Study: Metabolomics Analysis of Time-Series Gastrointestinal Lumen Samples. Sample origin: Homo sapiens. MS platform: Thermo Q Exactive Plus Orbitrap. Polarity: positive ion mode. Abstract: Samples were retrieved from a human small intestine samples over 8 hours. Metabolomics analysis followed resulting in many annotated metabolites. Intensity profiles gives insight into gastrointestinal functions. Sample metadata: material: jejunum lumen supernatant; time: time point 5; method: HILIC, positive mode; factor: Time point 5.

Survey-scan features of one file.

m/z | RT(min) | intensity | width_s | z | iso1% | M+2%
146.981 | 4.47 | 1.4e6 | 5 | - | - | -
328.249 | 4.47 | 1.2e6 | 10 | 1 | 22 | -
466.300 | 4.47 | 1.1e6 | 5 | - | - | -
506.293 | 4.47 | 4.6e5 | 5 | - | - | -
529.368 | 4.47 | 3.9e5 | 4 | 1 | 41 | -
60.045 | 4.48 | 8.9e5 | 8 | - | - | -
204.103 | 4.48 | 2.9e5 | 6 | - | - | -
124.087 | 4.49 | 4.2e5 | 34 | - | - | -
338.233 | 4.49 | 2.4e5 | 8 | - | - | -
80.134 | 4.50 | 7.3e5 | 4 | - | - | -
245.093 | 4.52 | 5.1e5 | 6 | 1 | 23 | -
196.098 | 4.52 | 2.6e5 | 4 | - | - | -
198.177 | 4.52 | 1.9e5 | 5 | - | - | -
170.060 | 4.52 | 2.8e5 | 6 | - | - | -
311.038 | 4.53 | 9.5e5 | 5 | 1 | 15 | -
77.039 | 4.53 | 1.6e6 | 6 | - | - | -
102.128 | 4.54 | 1.9e6 | 8 | - | - | -
146.981 | 4.54 | 1.6e6 | 5 | 1 | 6 | -
142.004 | 4.54 | 2.4e5 | 7 | - | - | -
314.233 | 4.56 | 8.3e5 | 8 | 1 | 20 | -
386.291 | 4.56 | 1.5e6 | 9 | 1 | 23 | 3
214.151 | 4.56 | 3.9e5 | 3 | - | - | -
283.104 | 4.56 | 3.7e5 | 5 | - | - | -
214.035 | 4.57 | 4.3e5 | 3 | - | - | -
453.345 | 4.57 | 6.0e5 | 11 | - | - | -
151.062 | 4.57 | 4.3e5 | 6 | - | - | -
380.193 | 4.57 | 3.2e5 | 5 | - | - | -
408.224 | 4.57 | 1.8e5 | 5 | - | - | -
414.301 | 4.58 | 1.1e6 | 6 | 1 | 28 | -
472.305 | 4.58 | 9.1e5 | 6 | 1 | 28 | 8
105.954 | 4.58 | 1.8e5 | 14 | - | - | -
124.087 | 4.60 | 4.0e5 | 7 | - | - | -
284.117 | 4.60 | 1.9e5 | 10 | - | - | -
383.401 | 4.61 | 5.8e5 | 10 | - | - | -
207.087 | 4.61 | 4.7e5 | 3 | - | - | -
210.062 | 4.61 | 4.1e5 | 5 | - | - | -
285.124 | 4.61 | 3.8e5 | 9 | 1 | 10 | -
270.156 | 4.61 | 3.4e5 | 9 | - | - | -
198.177 | 4.61 | 2.6e5 | 4 | - | - | -
324.093 | 4.61 | 2.3e5 | 3 | - | - | -
338.109 | 4.61 | 1.8e5 | 13 | - | - | -
494.348 | 4.61 | 2.5e5 | 5 | 1 | 27 | -
384.275 | 4.61 | 1.9e5 | 8 | 1 | 18 | -
358.260 | 4.62 | 1.2e6 | 6 | 1 | 24 | -
466.300 | 4.63 | 9.8e5 | 3 | 1 | 35 | -
184.064 | 4.63 | 9.6e5 | 5 | 1 | 8 | -
501.337 | 4.63 | 8.9e5 | 3 | 1 | 28 | -
214.035 | 4.63 | 6.2e5 | 2 | - | - | -
484.310 | 4.63 | 4.6e5 | 3 | 1 | 40 | -
506.292 | 4.63 | 3.7e5 | 3 | 1 | 28 | -
529.368 | 4.63 | 2.0e5 | 3 | 1 | 30 | -
238.092 | 4.63 | 2.0e5 | 4 | - | - | -
142.004 | 4.63 | 1.8e5 | 5 | - | - | -
214.144 | 4.64 | 3.0e5 | 4 | - | - | -
142.050 | 4.64 | 2.1e5 | 33 | - | - | -
60.045 | 4.65 | 9.7e5 | 5 | 1 | 4 | -
69.045 | 4.65 | 4.1e5 | 2 | - | - | -
206.103 | 4.65 | 2.5e5 | 5 | - | - | -
356.244 | 4.65 | 2.0e5 | 8 | - | - | -
300.218 | 4.65 | 2.9e5 | 8 | - | - | -
80.050 | 4.66 | 2.3e5 | 33 | - | - | -
247.080 | 4.68 | 5.7e5 | 9 | - | - | -
124.087 | 4.68 | 4.3e5 | 14 | - | - | -
193.087 | 4.69 | 1.9e5 | 5 | - | - | -
146.981 | 4.69 | 1.6e6 | 5 | - | - | -
214.109 | 4.69 | 2.5e5 | 23 | - | - | -
390.177 | 4.70 | 3.1e5 | 5 | - | - | -
318.156 | 4.70 | 2.1e5 | 5 | - | - | -
501.102 | 4.72 | 8.5e5 | 4 | 1 | 30 | -
317.066 | 4.72 | 4.5e5 | 5 | 1 | 17 | -
418.208 | 4.72 | 2.7e5 | 5 | 1 | 33 | -
524.178 | 4.72 | 2.2e5 | 3 | - | - | -
146.981 | 4.73 | 1.8e6 | 2 | 1 | 6 | -
289.093 | 4.73 | 9.7e5 | 4 | 1 | 12 | -
311.075 | 4.73 | 2.1e5 | 5 | - | - | -
100.112 | 4.73 | 2.0e5 | 26 | - | - | -
125.071 | 4.73 | 1.9e5 | 31 | - | - | -
84.064 | 4.73 | 3.5e5 | 77 | - | - | -
127.039 | 4.73 | 3.0e5 | 4 | - | - | -
89.060 | 4.75 | 2.1e5 | 11 | - | - | -
227.092 | 4.75 | 5.9e5 | 6 | 1 | 15 | -
434.203 | 4.76 | 3.6e5 | 5 | 1 | 22 | -
288.218 | 4.76 | 3.1e5 | 5 | - | - | -
105.954 | 4.76 | 2.1e5 | 12 | - | - | -
411.127 | 4.77 | 3.6e5 | 5 | 1 | 11 | -
389.145 | 4.77 | 2.0e5 | 6 | - | - | -
290.270 | 4.77 | 1.9e5 | 17 | - | - | -
300.291 | 4.78 | 3.1e5 | 3 | 1 | 14 | -
214.071 | 4.78 | 2.5e5 | 14 | - | - | -
146.981 | 4.78 | 1.8e6 | 17 | - | - | -
130.159 | 4.78 | 2.5e5 | 22 | - | - | -
102.128 | 4.79 | 2.0e6 | 6 | - | - | -
163.133 | 4.79 | 1.1e6 | 82 | - | - | -
214.034 | 4.79 | 6.1e5 | 8 | 1 | 7 | -
214.145 | 4.79 | 4.2e5 | 5 | - | - | -
214.030 | 4.80 | 4.8e5 | 4 | 1 | 9 | -
88.112 | 4.80 | 1.5e6 | 5 | 1 | 7 | -
274.275 | 4.80 | 5.4e5 | 38 | 1 | 23 | -
102.128 | 4.81 | 2.2e6 | 14 | - | - | -
310.202 | 4.81 | 1.6e6 | 6 | 1 | 20 | -
358.260 | 4.82 | 1.4e6 | 5 | 1 | 23 | -
137.059 | 4.82 | 2.1e5 | 3 | - | - | -
268.264 | 4.83 | 1.7e6 | 3 | 1 | 18 | -
75.100 | 4.83 | 4.9e5 | 4 | - | - | -
88.112 | 4.84 | 1.4e6 | 11 | - | - | -
257.114 | 4.84 | 1.0e6 | 5 | 1 | 13 | -
735.590 | 4.84 | 7.9e5 | 2 | 1 | 44 | -
585.377 | 4.85 | 2.2e6 | 3 | 1 | 37 | 7
92.037 | 4.85 | 3.8e5 | 7 | - | - | -
488.278 | 4.86 | 4.4e5 | 8 | 1 | 27 | -
706.428 | 4.86 | 2.3e5 | 2 | 1 | 45 | -
497.387 | 4.87 | 5.1e5 | 14 | - | - | -
481.219 | 4.87 | 2.3e5 | 4 | - | - | -
147.117 | 4.87 | 1.9e5 | 9 | - | - | -
432.141 | 4.88 | 4.2e5 | 5 | - | - | -
450.143 | 4.88 | 3.6e5 | 3 | - | - | -
506.331 | 4.88 | 2.0e5 | 2 | - | - | -
93.070 | 4.88 | 3.8e5 | 5 | - | - | -
91.054 | 4.89 | 1.4e6 | 3 | - | - | -
105.070 | 4.89 | 1.1e6 | 6 | - | - | -
133.102 | 4.89 | 3.1e5 | 3 | - | - | -
79.054 | 4.89 | 2.4e5 | 5 | - | - | -
356.244 | 4.89 | 2.2e5 | 7 | - | - | -
108.076 | 4.90 | 2.2e6 | 5 | - | - | -
339.269 | 4.90 | 1.1e6 | 5 | 1 | 26 | -
108.326 | 4.90 | 5.8e5 | 5 | - | - | -
268.264 | 4.90 | 5.2e5 | 3 | - | - | -
116.835 | 4.90 | 4.3e5 | 5 | - | - | -
117.070 | 4.90 | 4.1e5 | 2 | - | - | -
108.329 | 4.90 | 4.1e5 | 5 | - | - | -
103.824 | 4.90 | 3.9e5 | 5 | - | - | -
201.164 | 4.90 | 3.4e5 | 5 | - | - | -
129.070 | 4.90 | 3.4e5 | 4 | - | - | -
304.180 | 4.90 | 2.9e5 | 5 | - | - | -
116.837 | 4.90 | 2.9e5 | 4 | - | - | -
103.826 | 4.90 | 2.8e5 | 4 | - | - | -
493.365 | 4.90 | 2.6e5 | 4 | - | - | -
100.078 | 4.90 | 1.8e5 | 3 | - | - | -
286.275 | 4.91 | 2.2e6 | 2 | - | - | -
108.078 | 4.91 | 1.5e6 | 5 | - | - | -
103.573 | 4.91 | 1.4e6 | 5 | - | - | -
450.293 | 4.91 | 1.1e6 | 5 | - | - | -
494.360 | 4.91 | 1.1e6 | 12 | - | - | -
103.575 | 4.91 | 9.7e5 | 5 | - | - | -
735.589 | 4.91 | 6.7e5 | 2 | - | - | -
119.086 | 4.91 | 5.6e5 | 6 | - | - | -
450.498 | 4.91 | 5.4e5 | 6 | - | - | -
128.062 | 4.91 | 5.1e5 | 5 | - | - | -
145.102 | 4.91 | 4.6e5 | 4 | - | - | -
115.054 | 4.91 | 3.6e5 | 4 | - | - | -
131.086 | 4.91 | 3.0e5 | 4 | - | - | -
321.258 | 4.91 | 2.8e5 | 3 | - | - | -
107.086 | 4.91 | 2.8e5 | 3 | - | - | -
95.086 | 4.91 | 2.7e5 | 5 | - | - | -
881.626 | 4.91 | 2.3e5 | 3 | - | - | -
95.049 | 4.91 | 5.4e5 | 62 | - | - | -
450.157 | 4.91 | 3.0e5 | 5 | - | - | -
214.109 | 4.91 | 2.5e5 | 4 | - | - | -
77.039 | 4.92 | 1.9e6 | 36 | - | - | -
214.034 | 4.92 | 6.7e5 | 5 | - | - | -
105.045 | 4.92 | 2.7e5 | 3 | - | - | -
474.311 | 4.93 | 2.0e5 | 7 | - | - | -
481.365 | 4.94 | 5.6e5 | 12 | - | - | -
214.145 | 4.95 | 5.3e5 | 2 | - | - | -
142.159 | 4.95 | 2.0e5 | 3 | - | - | -
448.307 | 4.96 | 1.0e6 | 6 | 1 | 32 | -
197.081 | 4.96 | 4.1e5 | 3 | - | - | -
430.296 | 4.97 | 6.4e5 | 4 | 1 | 33 | -
304.178 | 4.97 | 3.6e5 | 4 | - | - | -
117.070 | 4.98 | 2.4e5 | 4 | - | - | -
159.117 | 4.98 | 2.6e5 | 4 | - | - | -
447.696 | 4.98 | 2.1e5 | 3 | - | - | -
112.578 | 4.99 | 2.4e6 | 4 | - | - | -
112.829 | 4.99 | 6.6e5 | 4 | - | - | -
119.086 | 4.99 | 5.0e5 | 4 | - | - | -
112.832 | 4.99 | 4.2e5 | 4 | - | - | -
495.364 | 4.99 | 2.5e5 | 3 | - | - | -
141.070 | 4.99 | 2.3e5 | 4 | - | - | -
131.086 | 4.99 | 2.2e5 | 5 | - | - | -
452.972 | 4.99 | 1.9e5 | 3 | - | - | -
112.581 | 5.00 | 1.5e6 | 4 | - | - | -
145.102 | 5.00 | 2.9e5 | 4 | - | - | -
371.328 | 5.00 | 2.7e5 | 5 | - | - | -
432.141 | 5.00 | 2.4e5 | 2 | - | - | -
100.078 | 5.01 | 2.1e5 | 3 | - | - | -
118.123 | 5.02 | 6.2e5 | 4 | - | - | -
100.112 | 5.02 | 2.3e5 | 7 | - | - | -
124.076 | 5.02 | 2.0e5 | 3 | - | - | -
75.001 | 5.02 | 1.8e5 | 6 | - | - | -
146.981 | 5.03 | 1.8e6 | 3 | - | - | -
210.061 | 5.03 | 1.3e6 | 4 | - | - | -
60.045 | 5.03 | 1.2e6 | 20 | - | - | -
230.141 | 5.03 | 2.3e5 | 5 | - | - | -
413.277 | 5.03 | 2.3e5 | 4 | - | - | -
214.109 | 5.03 | 3.4e5 | 6 | - | - | -
105.954 | 5.03 | 2.2e5 | 6 | - | - | -
320.135 | 5.04 | 5.4e5 | 3 | - | - | -
238.093 | 5.04 | 4.2e5 | 3 | - | - | -
139.123 | 5.04 | 2.4e5 | 4 | - | - | -
141.055 | 5.04 | 2.2e5 | 3 | - | - | -
554.224 | 5.04 | 2.1e5 | 3 | - | - | -
125.108 | 5.04 | 2.1e5 | 3 | - | - | -
214.145 | 5.05 | 5.4e5 | 2 | - | - | -
325.090 | 5.05 | 3.3e5 | 3 | - | - | -
431.386 | 5.05 | 3.2e5 | 4 | 1 | 31 | -
259.081 | 5.05 | 2.2e5 | 3 | - | - | -
276.109 | 5.06 | 1.1e6 | 4 | 1 | 14 | -
227.092 | 5.06 | 1.9e5 | 3 | - | - | -
282.156 | 5.06 | 1.8e5 | 2 | - | - | -
304.140 | 5.07 | 7.7e5 | 2 | - | - | -
540.245 | 5.07 | 5.3e5 | 4 | 1 | 31 | -
383.400 | 5.07 | 3.5e5 | 3 | - | - | -
310.202 | 5.07 | 9.6e5 | 3 | 1 | 20 | -
444.381 | 5.07 | 2.1e5 | 4 | - | - | -
74.097 | 5.08 | 1.5e6 | 3 | - | - | -
134.082 | 5.08 | 2.5e5 | 3 | - | - | -
217.015 | 5.08 | 2.1e5 | 2 | - | - | -
289.048 | 5.09 | 5.4e5 | 4 | - | - | -
291.046 | 5.09 | 2.5e5 | 4 | - | - | -
115.064 | 5.10 | 2.0e6 | 4 | - | - | -
228.123 | 5.10 | 2.7e5 | 2 | - | - | -
566.401 | 5.10 | 1.8e6 | 5 | 1 | 33 | -
74.097 | 5.10 | 1.6e6 | 5 | - | - | -
60.045 | 5.10 | 1.3e6 | 9 | - | - | -
292.066 | 5.10 | 9.0e5 | 4 | - | - | -
172.120 | 5.10 | 8.8e5 | 4 | - | - | -
116.079 | 5.10 | 5.7e5 | 3 | - | - | -
231.142 | 5.10 | 4.3e5 | 3 | - | - | -
294.065 | 5.10 | 4.2e5 | 4 | - | - | -
136.049 | 5.10 | 4.1e5 | 3 | - | - | -
137.046 | 5.10 | 4.0e5 | 4 | - | - | -
138.092 | 5.10 | 3.1e5 | 9 | - | - | -
146.093 | 5.10 | 3.0e5 | 2 | - | - | -
118.082 | 5.11 | 2.2e6 | 4 | - | - | -
175.139 | 5.11 | 9.9e5 | 3 | - | - | -
116.144 | 5.11 | 4.2e5 | 19 | - | - | -
60.081 | 5.11 | 4.0e5 | 4 | - | - | -
295.085 | 5.12 | 6.0e5 | 4 | - | - | -
139.067 | 5.12 | 5.4e5 | 3 | - | - | -
234.160 | 5.12 | 3.0e5 | 3 | - | - | -
297.084 | 5.12 | 2.9e5 | 4 | - | - | -
210.077 | 5.13 | 5.6e5 | 5 | - | - | -
449.197 | 5.13 | 4.1e5 | 3 | - | - | -
220.034 | 5.13 | 2.3e5 | 3 | - | - | -
446.178 | 5.13 | 2.1e5 | 3 | - | - | -
350.145 | 5.13 | 1.3e6 | 4 | 1 | 13 | -
171.066 | 5.13 | 1.3e6 | 4 | 1 | 12 | -
355.101 | 5.13 | 1.0e6 | 3 | 1 | 19 | -
268.105 | 5.13 | 5.5e5 | 4 | - | - | -
84.064 | 5.13 | 3.5e5 | 16 | - | - | -
386.291 | 5.13 | 2.8e5 | 4 | - | - | -
214.071 | 5.13 | 2.8e5 | 14 | - | - | -
333.119 | 5.13 | 2.3e5 | 2 | - | - | -
214.081 | 5.14 | 1.3e6 | 8 | - | - | -
378.177 | 5.14 | 1.0e6 | 3 | 1 | 19 | -
214.149 | 5.15 | 6.8e5 | 14 | - | - | -
343.297 | 5.16 | 6.1e5 | 4 | 1 | 25 | -
624.443 | 5.16 | 3.7e5 | 2 | 1 | 37 | -
214.036 | 5.16 | 3.2e5 | 3 | - | - | -
145.986 | 5.16 | 2.3e5 | 20 | - | - | -
200.192 | 5.16 | 2.2e5 | 6 | - | - | -
621.423 | 5.16 | 1.8e5 | 3 | - | - | -
508.363 | 5.17 | 1.3e6 | 3 | 1 | 36 | -
530.347 | 5.17 | 5.1e5 | 3 | 1 | 27 | -
330.228 | 5.17 | 4.9e5 | 3 | 1 | 24 | -
476.214 | 5.17 | 4.6e5 | 4 | 1 | 29 | -
490.354 | 5.17 | 3.7e5 | 3 | 1 | 38 | -
260.186 | 5.17 | 1.9e5 | 3 | - | - | -
84.081 | 5.17 | 1.2e6 | 19 | - | - | -
525.391 | 5.17 | 1.1e6 | 3 | 1 | 32 | -
472.343 | 5.17 | 6.6e5 | 3 | 1 | 23 | -
566.420 | 5.17 | 2.5e5 | 2 | - | - | -
128.082 | 5.18 | 5.3e5 | 3 | - | - | -
103.131 | 5.18 | 1.9e5 | 13 | - | - | -
553.423 | 5.19 | 1.8e6 | 3 | 1 | 30 | 7
383.400 | 5.19 | 2.7e5 | 10 | - | - | -
77.039 | 5.20 | 1.5e6 | 2 | - | - | -
194.118 | 5.20 | 7.5e5 | 4 | - | - | -
515.316 | 5.20 | 6.5e5 | 5 | 1 | 32 | -
551.407 | 5.20 | 3.5e5 | 3 | 1 | 35 | -
103.956 | 5.21 | 4.1e5 | 26 | - | - | -
167.071 | 5.21 | 3.8e5 | 4 | - | - | -
364.161 | 5.21 | 3.7e5 | 4 | 1 | 18 | -
400.270 | 5.21 | 2.1e5 | 3 | - | - | -
369.117 | 5.21 | 1.9e5 | 4 | - | - | -
99.092 | 5.21 | 7.4e5 | 3 | 1 | 9 | 5
508.376 | 5.21 | 5.5e5 | 8 | 1 | 24 | -
392.193 | 5.21 | 5.4e5 | 3 | 1 | 18 | -
61.040 | 5.21 | 4.8e5 | 36 | - | - | -
431.385 | 5.21 | 4.4e5 | 22 | - | - | -
334.151 | 5.21 | 3.1e5 | 3 | 1 | 23 | -
137.060 | 5.21 | 2.2e5 | 3 | - | - | -
339.106 | 5.21 | 2.2e5 | 4 | - | - | -
230.141 | 5.21 | 2.2e5 | 12 | - | - | -
102.092 | 5.21 | 1.9e5 | 14 | - | - | -
520.272 | 5.22 | 7.8e5 | 4 | 1 | 30 | -
543.348 | 5.22 | 3.7e5 | 4 | 1 | 27 | -
100.112 | 5.22 | 3.5e5 | 6 | - | - | -
362.182 | 5.22 | 3.0e5 | 4 | - | - | -
392.255 | 5.22 | 2.1e5 | 3 | - | - | -
465.333 | 5.23 | 4.8e5 | 4 | 1 | 27 | -
493.365 | 5.23 | 4.6e5 | 4 | 1 | 30 | -
88.112 | 5.24 | 1.8e6 | 5 | - | - | -
84.081 | 5.24 | 9.7e5 | 2 | - | - | -
124.076 | 5.24 | 5.5e5 | 5 | - | - | -
89.042 | 5.24 | 3.3e5 | 2 | - | - | -
79.021 | 5.24 | 2.8e5 | 19 | - | - | -
114.067 | 5.25 | 1.8e6 | 4 | - | - | -
505.267 | 5.25 | 2.6e5 | 4 | 1 | 41 | -
103.131 | 5.27 | 2.0e5 | 10 | - | - | -
318.301 | 5.28 | 3.6e5 | 4 | 1 | 21 | -
444.381 | 5.28 | 2.6e5 | 4 | - | - | -
113.108 | 5.28 | 1.8e5 | 17 | - | - | -
88.112 | 5.29 | 1.9e6 | 10 | 1 | 7 | -
316.285 | 5.29 | 3.6e5 | 4 | 1 | 30 | -
392.255 | 5.29 | 2.3e5 | 4 | - | - | -
142.004 | 5.29 | 1.8e5 | 7 | - | - | -
88.112 | 5.31 | 1.8e6 | 1 | 1 | 7 | -
74.097 | 5.31 | 1.5e6 | 9 | - | - | -
86.097 | 5.31 | 7.7e5 | 4 | - | - | -
358.259 | 5.31 | 1.9e5 | 3 | - | - | -
717.592 | 5.32 | 7.9e5 | 4 | 1 | 46 | 13
112.051 | 5.33 | 6.5e5 | 3 | - | - | -
258.109 | 5.33 | 5.1e5 | 4 | - | - | -
522.287 | 5.33 | 2.3e5 | 3 | - | - | -
259.148 | 5.33 | 3.3e5 | 25 | - | - | -
142.004 | 5.33 | 2.2e5 | 14 | - | - | -
482.295 | 5.34 | 2.4e6 | 3 | 1 | 30 | -
464.284 | 5.34 | 2.0e6 | 3 | 1 | 23 | -
247.167 | 5.34 | 1.0e6 | 5 | 1 | 16 | -
438.299 | 5.34 | 4.2e5 | 3 | - | - | -
545.363 | 5.34 | 3.7e5 | 3 | 1 | 20 | -
104.401 | 5.34 | 3.2e5 | 4 | - | - | -
504.277 | 5.34 | 2.0e5 | 3 | - | - | -
84.081 | 5.35 | 1.1e6 | 10 | - | - | -
112.157 | 5.35 | 8.9e5 | 4 | - | - | -
114.161 | 5.35 | 4.0e5 | 3 | - | - | -
60.081 | 5.36 | 3.9e5 | 4 | - | - | -
114.092 | 5.36 | 3.6e5 | 27 | - | - | -
104.400 | 5.36 | 2.3e5 | 4 | - | - | -
148.114 | 5.36 | 2.3e5 | 4 | - | - | -
244.192 | 5.36 | 2.1e5 | 27 | - | - | -
103.816 | 5.36 | 2.0e5 | 4 | - | - | -
394.244 | 5.36 | 2.1e5 | 3 | - | - | -
214.109 | 5.37 | 3.3e5 | 13 | - | - | -
78.042 | 5.37 | 2.2e5 | 8 | - | - | -
192.139 | 5.37 | 2.1e5 | 4 | - | - | -
60.045 | 5.38 | 1.2e6 | 10 | - | - | -
103.814 | 5.38 | 3.4e5 | 4 | - | - | -
496.310 | 5.39 | 3.4e5 | 3 | - | - | -
214.102 | 5.39 | 1.2e6 | 66 | - | - | -
514.321 | 5.39 | 8.5e5 | 3 | 1 | 30 | -
531.348 | 5.39 | 6.9e5 | 3 | 1 | 27 | -
478.300 | 5.39 | 6.4e5 | 3 | 1 | 34 | -
302.197 | 5.39 | 3.9e5 | 3 | - | - | -
536.303 | 5.39 | 2.7e5 | 2 | - | - | -
559.379 | 5.39 | 2.4e5 | 2 | - | - | -
425.229 | 5.39 | 2.2e5 | 3 | - | - | -
214.075 | 5.40 | 5.0e5 | 95 | - | - | -
243.135 | 5.40 | 4.4e5 | 5 | - | - | -
509.360 | 5.40 | 4.0e5 | 3 | - | - | -
434.203 | 5.40 | 2.4e5 | 3 | - | - | -
204.087 | 5.40 | 1.9e5 | 12 | - | - | -
486.284 | 5.41 | 2.8e5 | 4 | - | - | -
510.363 | 5.41 | 2.2e5 | 2 | - | - | -
464.302 | 5.41 | 1.8e5 | 4 | - | - | -
481.328 | 5.42 | 6.2e5 | 4 | 1 | 30 | -
568.341 | 5.43 | 1.9e6 | 3 | 1 | 38 | 8
146.981 | 5.43 | 1.3e6 | 2 | - | - | -
506.349 | 5.43 | 7.8e5 | 2 | 1 | 31 | -
551.407 | 5.43 | 4.7e5 | 2 | 1 | 28 | -
148.061 | 5.43 | 2.6e5 | 9 | - | - | -
528.331 | 5.43 | 2.0e5 | 2 | - | - | -
197.102 | 5.44 | 7.7e5 | 4 | 1 | 6 | -
402.286 | 5.44 | 4.7e5 | 2 | - | - | -
566.323 | 5.44 | 2.2e5 | 3 | 1 | 39 | -
275.111 | 5.45 | 2.9e5 | 4 | - | - | -
88.112 | 5.46 | 1.5e6 | 3 | - | - | -
546.357 | 5.46 | 1.4e6 | 3 | 1 | 26 | 7
77.039 | 5.46 | 1.7e6 | 20 | - | - | -
72.081 | 5.46 | 7.2e5 | 2 | - | - | -
214.035 | 5.46 | 6.2e5 | 3 | - | - | -
118.086 | 5.46 | 5.8e5 | 32 | - | - | -
528.300 | 5.46 | 3.2e5 | 6 | - | - | -
214.071 | 5.46 | 2.8e5 | 13 | - | - | -
242.160 | 5.46 | 2.6e5 | 5 | - | - | -
74.097 | 5.47 | 1.7e6 | 9 | - | - | -
469.169 | 5.47 | 6.4e5 | 3 | 1 | 20 | -
492.245 | 5.47 | 3.2e5 | 3 | 1 | 25 | -
464.214 | 5.47 | 2.4e5 | 3 | - | - | -
285.134 | 5.47 | 1.8e5 | 3 | - | - | -
542.325 | 5.48 | 1.1e6 | 3 | 1 | 33 | -
154.073 | 5.48 | 1.9e5 | 3 | - | - | -
137.071 | 5.48 | 1.9e5 | 6 | - | - | -
72.081 | 5.49 | 2.1e6 | 2 | 1 | 5 | -
510.357 | 5.49 | 1.3e6 | 3 | 1 | 26 | 3
511.305 | 5.49 | 2.7e5 | 3 | - | - | -
499.304 | 5.50 | 9.3e5 | 2 | - | - | -
481.294 | 5.50 | 4.5e5 | 2 | - | - | -
130.083 | 5.50 | 2.6e5 | 2 | - | - | -
